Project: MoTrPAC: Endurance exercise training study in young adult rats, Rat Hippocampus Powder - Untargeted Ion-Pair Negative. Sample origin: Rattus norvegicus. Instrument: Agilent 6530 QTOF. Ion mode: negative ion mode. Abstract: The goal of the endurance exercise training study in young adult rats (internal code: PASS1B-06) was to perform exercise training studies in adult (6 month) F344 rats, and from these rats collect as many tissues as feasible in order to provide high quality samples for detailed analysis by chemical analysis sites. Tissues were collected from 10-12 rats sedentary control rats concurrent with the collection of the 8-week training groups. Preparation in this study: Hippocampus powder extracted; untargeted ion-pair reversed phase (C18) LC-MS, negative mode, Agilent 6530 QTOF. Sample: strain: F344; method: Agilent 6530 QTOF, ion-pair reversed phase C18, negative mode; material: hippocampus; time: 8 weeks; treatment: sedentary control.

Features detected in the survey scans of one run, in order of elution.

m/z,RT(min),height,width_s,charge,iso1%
595.023,6.72,1.0e3,7,-,-
828.988,6.74,4.8e3,8,-,-
918.990,6.74,3.9e3,7,-,-
462.978,6.74,3.9e3,8,-,-
746.978,6.74,3.3e3,8,1,21
1075.037,6.74,3.0e3,5,-,-
1016.966,6.74,2.9e3,7,1,45
752.994,6.74,2.3e3,7,-,-
1119.001,6.74,2.2e3,8,-,-
1194.995,6.74,2.1e3,7,-,-
440.993,6.74,2.1e3,8,-,-
822.971,6.74,1.9e3,6,-,-
1001.001,6.74,1.7e3,6,-,-
1110.993,6.74,1.6e3,7,1,49
985.024,6.74,1.3e3,7,-,-
1130.957,6.74,1.2e3,6,-,-
1105.985,6.74,1.2e3,7,-,-
942.934,6.74,1.1e3,8,-,-
1126.969,6.74,1.1e3,4,1,55
1108.978,6.74,1.1e3,5,1,53
768.960,6.74,1.0e3,8,-,-
838.072,6.74,9.4e2,5,-,-
1022.983,6.75,4.0e3,8,1,26
1038.948,6.75,2.4e3,7,-,-
844.955,6.75,2.2e3,8,-,-
940.976,6.75,2.1e3,11,-,-
650.959,6.75,1.7e3,8,-,-
386.984,6.75,1.5e3,6,-,-
672.941,6.75,1.3e3,8,-,-
1120.964,6.75,1.2e3,7,-,-
1142.941,6.75,1.1e3,7,-,-
664.994,6.75,9.9e2,7,-,-
850.970,6.77,3.1e3,9,-,-
78.960,6.77,3.1e3,11,-,-
484.959,6.77,1.8e3,7,-,-
946.989,6.77,1.7e3,8,-,-
1044.967,6.77,1.4e3,8,-,-
926.008,6.77,1.4e3,6,1,52
477.015,6.77,1.2e3,9,-,-
678.955,6.77,1.2e3,8,-,-
534.189,6.77,1.1e3,6,-,-
341.004,6.77,9.5e2,6,-,-
866.936,6.79,1.9e3,9,-,-
574.967,6.79,1.3e3,7,-,-
872.951,6.79,1.3e3,9,-,-
389.097,6.80,3.7e3,5,-,-
1076.040,6.80,1.7e3,9,-,-
829.991,6.80,1.5e3,8,-,-
694.067,6.82,4.7e3,4,-,-
598.049,6.82,4.4e3,8,-,-
1099.127,6.82,4.3e3,3,1,45
995.135,6.82,4.3e3,4,-,-
1173.161,6.82,4.1e3,4,1,96
1017.117,6.82,4.0e3,3,-,-
516.041,6.82,3.5e3,5,-,-
1023.132,6.82,2.9e3,3,-,-
770.062,6.82,2.7e3,5,1,59
1121.108,6.82,2.6e3,3,-,-
760.101,6.82,2.3e3,4,-,-
1196.154,6.82,2.0e3,15,-,-
620.029,6.82,1.5e3,4,-,-
580.119,6.82,1.4e3,5,-,-
614.015,6.82,1.3e3,6,-,-
1194.141,6.82,1.2e3,13,-,-
1032.074,6.82,1.1e3,8,-,-
965.995,6.82,9.8e2,13,-,-
841.092,6.84,3.8e3,8,-,-
755.102,6.84,3.4e3,14,-,-
1158.204,6.84,3.4e3,5,-,-
1130.205,6.84,3.2e3,6,1,59
895.170,6.84,2.9e3,6,-,-
1170.161,6.84,2.9e3,6,-,-
921.097,6.84,2.4e3,7,-,-
1172.162,6.84,2.1e3,9,-,-
1078.150,6.84,2.0e3,4,-,-
843.091,6.84,1.8e3,4,-,-
851.118,6.84,1.8e3,4,-,-
1192.143,6.84,1.7e3,5,-,-
588.087,6.84,1.6e3,7,-,-
1178.766,6.84,1.4e3,8,-,-
318.077,6.84,1.4e3,7,-,-
863.075,6.84,1.3e3,10,-,-
534.009,6.84,1.2e3,6,-,-
691.061,6.84,1.1e3,16,-,-
1163.727,6.84,1.1e3,5,-,-
998.146,6.85,4.4e3,12,1,49
1114.240,6.85,4.2e3,6,1,69
1062.185,6.85,3.8e3,10,1,51
749.088,6.85,3.3e3,13,-,-
986.188,6.85,2.4e3,10,-,-
1056.173,6.85,1.8e3,10,-,-
1181.768,6.85,1.7e3,8,2,116
666.076,6.85,1.7e3,7,-,-
1148.182,6.85,1.6e3,6,-,-
1104.244,6.85,1.4e3,4,-,-
1096.124,6.85,1.4e3,12,-,-
962.188,6.85,1.1e3,5,-,-
739.041,6.85,1.0e3,9,-,-
1093.756,6.85,1.0e3,5,-,-
1183.765,6.85,1.0e3,4,-,-
